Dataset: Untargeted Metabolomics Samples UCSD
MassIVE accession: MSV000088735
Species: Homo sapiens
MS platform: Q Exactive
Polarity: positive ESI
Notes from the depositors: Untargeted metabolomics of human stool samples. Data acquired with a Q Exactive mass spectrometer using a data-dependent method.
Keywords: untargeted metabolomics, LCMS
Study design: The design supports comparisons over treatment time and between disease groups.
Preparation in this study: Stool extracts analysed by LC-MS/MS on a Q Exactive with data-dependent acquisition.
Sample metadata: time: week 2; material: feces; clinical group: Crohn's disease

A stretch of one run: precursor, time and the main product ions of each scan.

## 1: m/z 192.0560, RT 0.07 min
<peaks>
* 107.9600 -> 84
* 128.0196 -> 57
* 149.0137 -> 158
* 151.0293 -> 999
* 153.0274 -> 163
* 167.0241 -> 139
* 169.0398 -> 547
* 171.0382 -> 84
* 177.0200 -> 40
* 179.0358 -> 99
</peaks>

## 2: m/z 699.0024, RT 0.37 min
<peaks>
* 74.0603 -> 141
* 191.0456 -> 78
* 192.0296 -> 196
* 236.0557 -> 46
* 247.0716 -> 288
* 265.0822 -> 150
* 309.1083 -> 999
* 310.1118 -> 147
* 340.1506 -> 45
* 463.0002 -> 72
</peaks>

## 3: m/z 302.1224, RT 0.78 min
<peaks>
* 145.1338 -> 11
* 215.0905 -> 222
* 216.0941 -> 24
* 302.1225 -> 999
</peaks>

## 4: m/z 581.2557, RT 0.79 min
<peaks>
* 215.0905 -> 100
* 302.1226 -> 999
* 303.1262 -> 152
</peaks>

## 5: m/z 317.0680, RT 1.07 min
<peaks>
* 134.0328 -> 151
* 135.0406 -> 999
* 136.0440 -> 40
* 136.0486 -> 64
* 206.0250 -> 185
* 248.0353 -> 36
* 282.0873 -> 57
* 317.0681 -> 756
</peaks>

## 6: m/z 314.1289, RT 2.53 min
<peaks>
* 231.0566 -> 999
* 232.0602 -> 120
* 249.0671 -> 150
* 273.0908 -> 44
* 312.1345 -> 190
* 314.1297 -> 76
</peaks>

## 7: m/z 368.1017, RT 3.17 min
<peaks>
* 89.0597 -> 53
* 91.8903 -> 56
* 91.8927 -> 32
* 133.0863 -> 34
* 154.1625 -> 36
* 202.0839 -> 38
* 245.0903 -> 53
* 246.0975 -> 82
* 285.1852 -> 34
* 368.1017 -> 999
</peaks>

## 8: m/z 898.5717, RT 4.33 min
<peaks>
* 91.8915 -> 42
* 245.1539 -> 42
* 337.2532 -> 94
* 355.2635 -> 999
* 356.2668 -> 249
* 357.2795 -> 96
* 373.2742 -> 705
* 374.2775 -> 178
* 426.3219 -> 116
* 427.3254 -> 42
</peaks>

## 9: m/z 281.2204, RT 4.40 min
<peaks>
* 91.8912 -> 121
* 154.1597 -> 71
* 168.1748 -> 84
* 197.1656 -> 74
* 211.1812 -> 61
* 216.9508 -> 86
* 225.1023 -> 106
* 234.9613 -> 71
* 239.1179 -> 95
* 281.2202 -> 999
</peaks>

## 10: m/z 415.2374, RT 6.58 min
<peaks>
* 64.9779 -> 40
* 90.9766 -> 68
* 119.0858 -> 999
* 120.0891 -> 55
* 135.0807 -> 47
* 158.9639 -> 43
* 193.8932 -> 36
* 295.1938 -> 54
* 313.2052 -> 121
* 349.2121 -> 139
</peaks>

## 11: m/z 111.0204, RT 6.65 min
<peaks>
* 58.0657 -> 35
* 69.0451 -> 31
* 70.0655 -> 47
* 77.9990 -> 115
* 78.9992 -> 41
* 87.0042 -> 462
* 88.0043 -> 999
* 89.0021 -> 390
* 97.0096 -> 271
* 98.0074 -> 126
</peaks>

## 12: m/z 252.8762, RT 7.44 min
<peaks>
* 75.9172 -> 32
* 87.0442 -> 110
* 113.9291 -> 41
* 125.9094 -> 37
* 141.9274 -> 32
* 184.8894 -> 999
* 185.8893 -> 117
* 212.0932 -> 60
* 212.2373 -> 40
* 213.2557 -> 37
</peaks>

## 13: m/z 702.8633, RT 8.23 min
<peaks>
* 90.9767 -> 468
* 158.9643 -> 516
* 226.9517 -> 999
* 227.9554 -> 35
* 294.9395 -> 36
* 362.9271 -> 90
</peaks>

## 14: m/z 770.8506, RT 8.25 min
<peaks>
* 90.9767 -> 539
* 158.9642 -> 638
* 226.9516 -> 999
* 227.9544 -> 38
* 362.9262 -> 160
* 430.9146 -> 46
</peaks>

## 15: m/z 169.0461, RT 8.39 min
<peaks>
* 84.9599 -> 650
* 85.9632 -> 157
* 86.9559 -> 336
* 86.9641 -> 179
* 88.9527 -> 431
* 100.0245 -> 171
* 118.0351 -> 490
* 128.0196 -> 420
* 136.0460 -> 150
* 146.0302 -> 999
</peaks>

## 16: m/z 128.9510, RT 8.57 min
<peaks>
* 77.9990 -> 325
* 86.0065 -> 76
* 87.0042 -> 999
* 96.0094 -> 49
* 111.9685 -> 42
* 113.9639 -> 560
</peaks>

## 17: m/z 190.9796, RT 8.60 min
<peaks>
* 100.0245 -> 100
* 105.9631 -> 404
* 107.9601 -> 101
* 110.0089 -> 315
* 121.9664 -> 237
* 123.9647 -> 211
* 128.0196 -> 999
* 146.0302 -> 78
* 148.9772 -> 73
* 149.9529 -> 144
</peaks>

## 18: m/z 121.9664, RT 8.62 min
<peaks>
* 56.9653 -> 250
* 61.0078 -> 44
* 62.9295 -> 129
* 70.0129 -> 470
* 79.0181 -> 999
* 88.0233 -> 311
* 100.0245 -> 37
* 103.9557 -> 43
* 121.9664 -> 167
</peaks>

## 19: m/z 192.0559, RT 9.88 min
<peaks>
* 107.9600 -> 221
* 110.0088 -> 101
* 123.9647 -> 81
* 128.0196 -> 444
* 151.0293 -> 999
* 151.9500 -> 92
* 153.0274 -> 119
* 167.0241 -> 108
* 169.0399 -> 561
* 179.0356 -> 98
</peaks>
